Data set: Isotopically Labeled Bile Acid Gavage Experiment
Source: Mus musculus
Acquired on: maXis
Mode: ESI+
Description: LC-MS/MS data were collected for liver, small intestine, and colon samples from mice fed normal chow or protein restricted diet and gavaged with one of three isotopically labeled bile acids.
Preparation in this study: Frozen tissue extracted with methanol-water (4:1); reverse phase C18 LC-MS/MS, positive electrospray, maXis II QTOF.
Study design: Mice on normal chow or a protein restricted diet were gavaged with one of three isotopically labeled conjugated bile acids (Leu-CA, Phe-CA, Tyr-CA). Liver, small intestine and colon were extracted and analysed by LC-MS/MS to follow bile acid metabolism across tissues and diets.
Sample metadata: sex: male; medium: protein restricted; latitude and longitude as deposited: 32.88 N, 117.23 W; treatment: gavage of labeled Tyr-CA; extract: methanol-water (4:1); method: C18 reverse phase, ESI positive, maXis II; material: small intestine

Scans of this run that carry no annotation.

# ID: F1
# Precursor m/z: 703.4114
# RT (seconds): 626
mass/charge	int
226.9507	100
671.3830	38
158.9632	24
703.4207	15
362.9274	12
672.3879	12
90.9770	9
645.3637	8
216.9194	7
685.3973	7
227.9548	7
294.9388	5
184.0712	5
483.2298	5
200.9493	4
218.9194	4
430.9134	4
686.3990	4
673.3898	4
701.4055	4
484.2307	3
123.0421	3

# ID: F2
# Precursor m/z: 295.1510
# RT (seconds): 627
mass/charge	int
90.9763	100
158.9633	32
237.1082	12
179.0668	7
235.1264	7
295.1480	6
226.9488	6
123.0421	6
180.0716	5
223.0885	5
293.1728	5
181.0816	5
235.0923	5
238.1143	4
293.1397	3
195.0954	3

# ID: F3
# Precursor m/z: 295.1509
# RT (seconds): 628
mass/charge	int
90.9761	100
158.9647	38
237.1071	21
295.1508	13
179.0686	12
226.9494	12
123.0429	9
293.1359	9
235.0943	7
293.1714	6
238.1111	6
205.0835	5
195.0972	5
263.1257	4
191.1048	4
223.0919	4
293.2224	3

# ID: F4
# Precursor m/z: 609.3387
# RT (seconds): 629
mass/charge	int
609.3392	100
200.9514	23
607.3273	9
181.0825	5
336.9293	4
123.0406	4
158.9633	4
216.9216	3
251.1263	3
209.0763	3
197.0768	3
226.9520	3
223.0901	3
169.0481	2
193.0826	2
237.1073	2
307.1504	2
293.1334	2
179.1054	2
323.1463	2
137.0575	2
546.4827	2

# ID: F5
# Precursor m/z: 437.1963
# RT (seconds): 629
mass/charge	int
437.1938	100
193.0831	16
123.0408	14
209.0783	13
435.2259	12
179.0659	8
237.1089	8
323.1468	7
293.1368	7
307.1508	7
181.0818	6
162.9962	6
347.1782	6
235.1294	6
349.1989	6
267.1212	6
253.1027	5
435.3210	5
377.2609	5
265.1049	5
221.1152	5
195.0988	5

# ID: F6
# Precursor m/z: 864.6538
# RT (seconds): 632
mass/charge	int
864.6545	100
226.9498	10
216.9230	6
200.9504	4
158.9637	4
218.9176	3
123.0419	2
181.0825	2
90.9748	2
420.8838	2
205.0450	2
405.1547	1
808.4733	1
352.8902	1
520.8331	1
251.1263	1
367.2036	1
137.0571	1
209.0784	1
273.1085	1
362.9286	1
243.9379	1

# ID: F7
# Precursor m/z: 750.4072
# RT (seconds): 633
mass/charge	int
709.3806	100
711.3804	56
710.3847	48
712.3832	20
226.9506	6
216.9218	4
713.3868	3
693.3476	2
352.8950	1
158.9632	1
695.3444	1

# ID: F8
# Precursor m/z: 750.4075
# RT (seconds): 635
mass/charge	int
709.3807	100
711.3798	52
710.3839	48
712.3821	19
713.3870	4
216.9216	2
693.3475	2
226.9510	2
694.3535	1

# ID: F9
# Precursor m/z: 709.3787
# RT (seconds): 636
mass/charge	int
709.3805	100
226.9500	19
200.9512	8
158.9627	8
216.9219	8
437.1864	5
707.4855	5
707.1750	5
137.0554	4
693.3424	4
90.9754	3
694.3335	3
209.0765	3
132.9874	3
253.1041	3
181.0862	3
197.0794	3
311.1447	2
123.0422	2
695.3640	2
159.0407	2
163.0717	2

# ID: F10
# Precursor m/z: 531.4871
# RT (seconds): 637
mass/charge	int
531.4874	100
200.9516	21
123.0410	5
226.9509	5
190.9235	4
132.9867	4
197.0787	3
90.9773	3
529.4174	3
137.0573	2
158.9644	2
529.4575	2
529.3646	2
192.9178	2
181.0835	2
207.1004	2
216.9194	2
135.0023	2
267.1195	2
528.4376	1
268.9586	1
253.1053	1

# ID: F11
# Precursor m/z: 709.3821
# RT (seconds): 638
mass/charge	int
709.3828	100
226.9501	24
638.4857	18
216.9222	10
158.9632	7
200.9540	6
707.1707	5
693.3430	5
437.1971	5
639.4849	4
123.0408	4
243.9409	4
695.3612	4
707.4710	4
218.9180	3
707.6365	3
379.9135	3
165.0546	3
298.9784	3
221.1128	3
311.1460	3
336.9268	3

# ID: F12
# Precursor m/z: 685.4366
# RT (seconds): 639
mass/charge	int
685.4370	100
226.9517	32
216.9221	30
158.9632	13
218.9194	11
683.6346	8
200.9536	8
344.8651	8
352.8960	7
123.0412	6
197.0791	5
195.0955	5
683.4410	5
237.1096	4
90.9751	4
683.5550	4
342.8669	4
410.8535	3
206.8921	3
412.8626	3
147.0015	3
683.3483	3

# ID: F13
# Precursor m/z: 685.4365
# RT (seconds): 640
mass/charge	int
685.4358	100
226.9501	31
216.9216	26
218.9185	8
158.9640	8
200.9523	6
90.9761	6
181.0841	5
237.1082	4
195.0977	4
208.8922	4
193.0810	4
267.1179	4
137.0584	4
123.0409	3
209.0808	3
683.4597	3
683.6315	3
352.8929	3
255.1195	3
344.8644	3
175.0312	3

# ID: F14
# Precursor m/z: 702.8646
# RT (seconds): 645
mass/charge	int
226.9508	100
158.9624	21
362.9273	16
645.3682	8
90.9762	6
430.9157	5
123.0397	5
646.3742	5
227.9545	3
216.9194	3
197.0800	3
193.0842	3
294.9391	3
637.4708	3
162.9966	2
267.1206	2
671.3749	2
218.9176	2
647.3651	2
437.2084	2
225.0768	2
295.1495	2

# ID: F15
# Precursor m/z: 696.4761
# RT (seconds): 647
mass/charge	int
560.5014	100
561.5049	37
693.6123	19
694.6169	13
562.5092	7
675.6043	4
676.6037	4
226.9510	3
158.9653	1
439.3176	1
563.5116	1
218.9202	1
90.9751	1

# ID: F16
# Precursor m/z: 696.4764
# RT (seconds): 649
mass/charge	int
693.6157	100
694.6161	73
560.5022	54
226.9509	30
675.6017	20
561.5046	18
676.6071	13
158.9633	11
216.9215	10
218.9199	10
677.5978	8
439.3192	8
200.9507	6
90.9765	5
352.8957	4
562.5021	4
440.3297	3
437.1995	3
678.5853	3
237.1101	2
123.0372	2
121.0141	2

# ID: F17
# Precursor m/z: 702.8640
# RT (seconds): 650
mass/charge	int
226.9509	100
158.9633	24
362.9263	16
294.9394	7
90.9771	6
430.9112	6
216.9199	4
311.1437	3
137.0573	3
227.9531	3
218.9154	2
253.1034	2
243.9424	2
700.5277	2
279.1188	2
291.1544	2
197.0760	1
671.3873	1
123.0409	1
699.6113	1
701.3569	1
237.1072	1

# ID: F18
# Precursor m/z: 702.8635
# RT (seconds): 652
mass/charge	int
226.9507	100
158.9633	23
362.9260	12
294.9381	6
90.9766	5
227.9534	5
200.9498	3
430.9131	3
699.6293	3
216.9209	2
197.0786	2
237.1067	2
700.5923	2
671.3823	2
181.0829	2
341.1617	1
295.1473	1
123.0411	1
235.1336	1
311.1510	1
195.0951	1
223.0963	1

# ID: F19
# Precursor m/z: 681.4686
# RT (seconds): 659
mass/charge	int
613.4801	100
614.4818	42
226.9511	13
216.9221	10
615.4897	9
158.9638	5
200.9527	5
90.9756	4
123.0412	4
679.4597	3
337.2733	3
135.0019	2
352.8962	2
333.2486	2
359.2570	2
221.1130	2
272.9783	2
205.0400	2
181.0830	2
211.0914	2
137.0598	2
195.0982	1

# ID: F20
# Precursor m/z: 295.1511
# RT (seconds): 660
mass/charge	int
90.9765	100
237.1096	39
158.9626	39
179.0674	27
226.9492	15
293.1401	9
123.0404	7
295.1534	7
293.1780	7
221.1145	6
235.0946	6
181.0838	6
209.0771	6
238.1158	6
179.1025	5

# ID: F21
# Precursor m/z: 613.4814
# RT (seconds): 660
mass/charge	int
613.4794	100
610.3424	44
611.3441	39
226.9491	35
216.9222	31
158.9616	26
90.9764	14
123.0417	13
200.9507	10
205.0417	9
181.0835	8
611.5338	8
218.9186	7
197.0740	7
255.1232	6
353.1579	6
295.1505	6
177.0889	6
293.1354	6
137.0584	6
237.1087	6
231.0607	5

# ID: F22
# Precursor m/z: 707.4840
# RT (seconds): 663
mass/charge	int
639.4959	100
640.4996	43
641.5038	10
337.2735	3
359.2530	2
90.9761	2
303.2312	2
642.5075	2
226.9499	2
123.0400	1
158.9630	1

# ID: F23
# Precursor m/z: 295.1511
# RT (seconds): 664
mass/charge	int
90.9763	100
158.9645	23
179.0670	16
237.1080	16
295.1520	14
235.0927	10
123.0418	9
226.9528	8
238.1124	8
195.0948	7
293.1341	7
207.1002	5
165.0888	4
127.1116	3
235.1312	3

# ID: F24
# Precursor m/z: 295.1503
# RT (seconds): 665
mass/charge	int
90.9762	100
158.9622	27
237.1077	20
179.0673	12
195.0990	11
293.1314	10
123.0396	10
295.1510	10
226.9518	9
235.0895	6
221.1135	6
293.1734	5
238.1082	3
235.1328	3
93.0701	3
191.0965	3

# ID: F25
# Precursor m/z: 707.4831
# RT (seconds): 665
mass/charge	int
639.4945	100
226.9498	40
640.4978	39
158.9631	14
123.0404	10
90.9760	9
641.5001	8
181.0824	8
437.1926	7
200.9524	7
216.9198	7
707.4821	6
197.0779	5
227.9501	5
243.9395	5
195.0987	5
705.5391	4
352.8951	4
421.1849	4
295.1516	4
298.9749	4
193.0833	4

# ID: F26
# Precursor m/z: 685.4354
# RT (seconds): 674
mass/charge	int
685.4354	100

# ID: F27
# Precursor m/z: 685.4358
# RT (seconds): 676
mass/charge	int
685.4356	100

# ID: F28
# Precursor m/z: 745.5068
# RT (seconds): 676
mass/charge	int
83.0600	100
685.4375	15
200.9503	14
226.9507	12
336.9245	7
686.4369	7
84.0635	6
709.3873	4
508.4179	3
742.5629	3
340.2298	3
216.9206	2
339.2288	2
158.9634	2
743.5599	2
270.9786	2
687.4332	2
509.4176	1
404.9147	1
430.9168	1
362.9264	1
205.0456	1

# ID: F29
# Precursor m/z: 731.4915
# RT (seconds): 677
mass/charge	int
687.4418	100
688.4450	25
686.4378	24
226.9514	6
158.9632	3
184.0706	3
689.4457	3
551.3292	3
607.3947	2
90.9765	2
495.2662	2
663.4542	2
216.9196	2
664.4575	1
552.3298	1
362.9226	1
729.6515	1
336.9230	1

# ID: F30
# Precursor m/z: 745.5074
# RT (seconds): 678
mass/charge	int
83.0598	100
200.9518	97
226.9516	65
336.9265	53
158.9636	33
742.5623	30
216.9209	19
709.3856	18
508.4256	16
507.4161	15
404.9134	13
685.4313	12
339.2281	11
619.5399	11
84.0638	10
743.5649	10
268.9594	8
251.1256	8
340.2276	8
743.4707	8
270.9780	8
686.4364	7

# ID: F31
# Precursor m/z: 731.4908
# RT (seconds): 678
mass/charge	int
687.4415	100
226.9517	31
686.4421	27
688.4496	23
158.9630	8
184.0745	6
181.0807	6
216.9210	6
200.9523	6
123.0404	5
495.2613	5
197.0787	4
665.5186	3
90.9761	3
663.4648	3
243.9428	3
256.9621	3
175.0335	3
362.9262	3
279.1586	3
311.1487	3
551.3297	3

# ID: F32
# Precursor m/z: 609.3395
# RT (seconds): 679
mass/charge	int
609.3406	100
200.9518	54
607.3260	9
336.9250	8
226.9519	8
158.9641	6
132.9868	4
123.0417	3
205.0436	3
607.3951	2
137.0574	2
270.9776	2
179.0648	2
606.3207	2
193.0855	2
291.1230	2
147.0020	1
175.0331	1
90.9746	1
271.1130	1
295.1539	1
135.0018	1

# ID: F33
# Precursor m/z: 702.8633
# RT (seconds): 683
mass/charge	int
226.9505	100
158.9633	26
362.9258	18
430.9116	7
294.9376	6
90.9755	6
227.9533	3
123.0424	2
216.9206	2
132.9886	2
253.1045	2
365.1887	1
211.0927	1
200.9541	1
179.0670	1
251.1246	1
700.5655	1
228.9562	1
181.0826	1
163.0702	1
177.0880	1
671.3841	1

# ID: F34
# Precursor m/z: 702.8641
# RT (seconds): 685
mass/charge	int
226.9507	100
158.9630	25
362.9250	15
430.9138	8
90.9760	7
294.9394	5
181.0831	3
227.9548	3
123.0416	2
195.0995	2
271.1165	2
137.0574	2
228.9592	2
671.3760	2
255.1206	2
298.9738	2
216.9252	1
700.5868	1
311.1837	1
564.4601	1
364.9251	1
279.1180	1

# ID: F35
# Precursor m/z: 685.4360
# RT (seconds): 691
mass/charge	int
685.4360	100
615.4958	65
616.4988	27
617.5032	8
226.9495	6
90.9763	2
158.9645	2
195.0998	2
218.9186	2
255.1199	1
123.0389	1
216.9214	1
683.6329	1
359.2597	1
181.0818	1
683.3539	1
618.4920	1
177.0861	1
211.1334	1
313.2760	1
323.1462	1
337.2807	1

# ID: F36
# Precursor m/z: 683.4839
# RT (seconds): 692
mass/charge	int
615.4958	100
616.4989	37
617.5035	9
226.9503	3
90.9768	2
614.5448	2
123.0402	2
216.9219	2
337.2721	2
359.2579	2
158.9634	1
237.1117	1
253.1043	1
221.1129	1
195.0978	1
313.2776	1
335.2558	1
439.2046	1
618.5101	1

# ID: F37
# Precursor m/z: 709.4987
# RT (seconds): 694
mass/charge	int
641.5105	100
642.5123	45
643.5200	10
226.9510	4
90.9758	3
359.2551	2
339.2873	2
123.0415	2
644.5210	2
640.5614	1
361.2705	1
437.1930	1
706.4714	1
337.2732	1
298.9685	1

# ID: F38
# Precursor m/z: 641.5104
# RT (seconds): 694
mass/charge	int
641.5101	100
226.9510	5
123.0408	5
237.1088	4
337.2756	4
197.0781	4
181.0813	4
339.2846	4
359.2574	4
163.0706	3
639.3127	3
639.4109	3
638.5605	3
216.9218	3
303.2291	3
298.9719	2
183.0589	2
437.1886	2
339.1806	2
255.1210	2
137.0564	2
177.0866	2

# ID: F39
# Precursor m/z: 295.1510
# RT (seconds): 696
mass/charge	int
90.9760	100
158.9637	43
179.0679	27
237.1080	16
226.9514	9
293.1331	8
295.1546	7
161.0168	6
235.1279	5
123.0396	4
203.1026	3
223.0901	3

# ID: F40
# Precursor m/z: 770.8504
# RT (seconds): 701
mass/charge	int
226.9511	100
362.9262	22
158.9632	18
430.9139	15
294.9404	8
227.9531	4
498.9023	3
200.9561	3
90.9765	3
123.0405	2
181.0854	2
298.9727	2
161.0187	2
265.1370	2
431.9168	2
767.6604	1
237.1063	1
137.0571	1
228.9570	1
365.1903	1
249.1096	1
364.9295	1

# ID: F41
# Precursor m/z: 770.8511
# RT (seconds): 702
mass/charge	int
226.9508	100
362.9258	24
430.9128	21
158.9641	12
294.9394	6
227.9534	4
90.9767	4
123.0401	2
216.9199	2
363.9250	2
298.9722	2
181.0821	2
498.8957	2
231.0619	1
437.1924	1
767.7219	1
221.1124	1
228.9594	1
179.0009	1
431.9141	1
193.0797	1
677.6089	1

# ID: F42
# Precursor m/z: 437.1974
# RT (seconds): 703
mass/charge	int
437.1927	100
162.9970	17
123.0414	15
90.9754	14
195.0964	13
209.0780	12
435.2219	11
251.0868	10
135.0022	9
237.1117	9
179.1049	8
221.1118	7
193.0834	7
267.1186	6
165.0503	6
279.1235	6
435.2784	6
205.0834	6
210.0795	6
367.1904	5
177.0875	5
235.0999	5

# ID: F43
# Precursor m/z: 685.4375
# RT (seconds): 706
mass/charge	int
685.4377	100
226.9521	6
216.9227	4
311.1475	3
683.6270	3
158.9633	2
123.0415	2
200.9481	2
165.0860	2
295.1476	2
181.0821	2
255.1192	2
209.0766	2
281.1004	1
218.9230	1
683.3597	1
362.9244	1
221.1170	1
163.0737	1
349.1527	1
90.9744	1
223.1304	1

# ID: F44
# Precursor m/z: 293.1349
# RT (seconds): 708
mass/charge	int
90.9762	100
158.9632	42
179.0689	17
237.1098	14
293.1347	10
226.9539	6
195.1003	6
235.1382	5
291.1531	5
165.0492	5
291.1273	4
274.2046	3
235.1010	3
277.1382	3

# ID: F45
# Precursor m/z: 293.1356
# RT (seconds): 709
mass/charge	int
90.9759	100
158.9637	34
237.1068	12
179.0678	10
123.0407	7
293.1367	7
226.9497	7
235.0933	5
274.2021	3
236.0990	3
146.0953	3
148.9756	3
205.0828	3
221.1168	2
223.0930	2

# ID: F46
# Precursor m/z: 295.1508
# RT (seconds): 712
mass/charge	int
90.9760	100
158.9639	45
237.1106	13
226.9512	9
179.0697	8
221.1137	8
293.1339	6
177.0905	5
179.1018	4
238.1105	4
205.0869	4
180.0685	4
123.0426	4
124.0453	3
181.0852	3
195.0985	3
91.9770	3

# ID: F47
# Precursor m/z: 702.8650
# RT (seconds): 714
mass/charge	int
226.9514	100
158.9638	23
362.9272	16
90.9766	6
294.9386	4
430.9141	4
227.9560	3
181.0831	2
298.9724	1
200.9510	1
209.0786	1
195.0997	1
132.9864	1
216.9225	1

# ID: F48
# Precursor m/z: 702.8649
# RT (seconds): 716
mass/charge	int
226.9509	100
158.9640	24
362.9268	14
294.9382	7
90.9764	6
430.9143	6
227.9543	3
200.9527	1
237.1093	1
699.6323	1
253.1077	1
228.9557	1
277.1452	1

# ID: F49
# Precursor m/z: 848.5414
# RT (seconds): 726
mass/charge	int
780.5538	100
781.5557	49
721.4777	38
146.9813	30
597.4866	27
782.5613	17
722.4834	14
575.5043	11
598.4910	11
669.4902	5
723.4882	5
226.9520	4
86.0965	4
576.5110	4
783.5668	3
793.4802	3
599.4940	3
670.4866	2
158.9635	2
848.5458	2
378.9185	2
794.4831	2

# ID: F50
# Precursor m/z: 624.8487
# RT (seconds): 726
mass/charge	int
622.0294	100
623.0336	20
226.9513	12
216.9228	11
540.0062	11
158.9629	9
200.9520	8
558.0198	4
477.9897	4
115.0865	4
218.9215	4
541.0123	3
90.9762	3
393.9702	3
413.9806	2
621.4269	2
197.0795	2
383.3250	2
621.9604	2
420.8845	2
336.9301	1
623.3198	1

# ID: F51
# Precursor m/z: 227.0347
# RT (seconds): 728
mass/charge	int
162.9921	100
172.9876	47
164.9902	35
174.9859	17
144.9819	7
163.9948	4
227.0346	3
146.9796	2
173.9896	2
121.9656	1
90.9761	1
165.9931	1

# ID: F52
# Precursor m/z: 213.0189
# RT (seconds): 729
mass/charge	int
162.9919	100
172.9875	44
164.9901	34
148.9761	30
158.9713	15
174.9856	14
150.9742	11
160.9708	6
144.9823	6
129.0468	4
130.9656	4
163.9947	4
121.9663	3
146.9805	2
132.9638	2
213.0177	2
91.0539	2
173.9904	2
111.0369	2
113.0164	1
149.9785	1
165.9913	1

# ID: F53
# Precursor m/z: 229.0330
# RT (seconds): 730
mass/charge	int
162.9921	100
164.9902	64
172.9876	46
174.9856	27
144.9817	7
163.9940	6
146.9798	5
173.9887	3
121.9653	3
165.9931	3
90.9768	2
227.0358	2
229.0322	1
135.9820	1
175.9891	1

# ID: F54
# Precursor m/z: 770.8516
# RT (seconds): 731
mass/charge	int
164.9902	100
768.0008	56
226.9522	46
90.9762	31
174.9860	28
158.9623	23
184.0719	21
278.8971	16
210.9050	15
288.9227	13
282.8883	12
277.8990	11
236.9052	11
627.5317	11
727.4638	11
147.1170	10
120.9641	10
306.8915	10
164.0071	9
703.9497	9
769.0060	8
767.5313	8
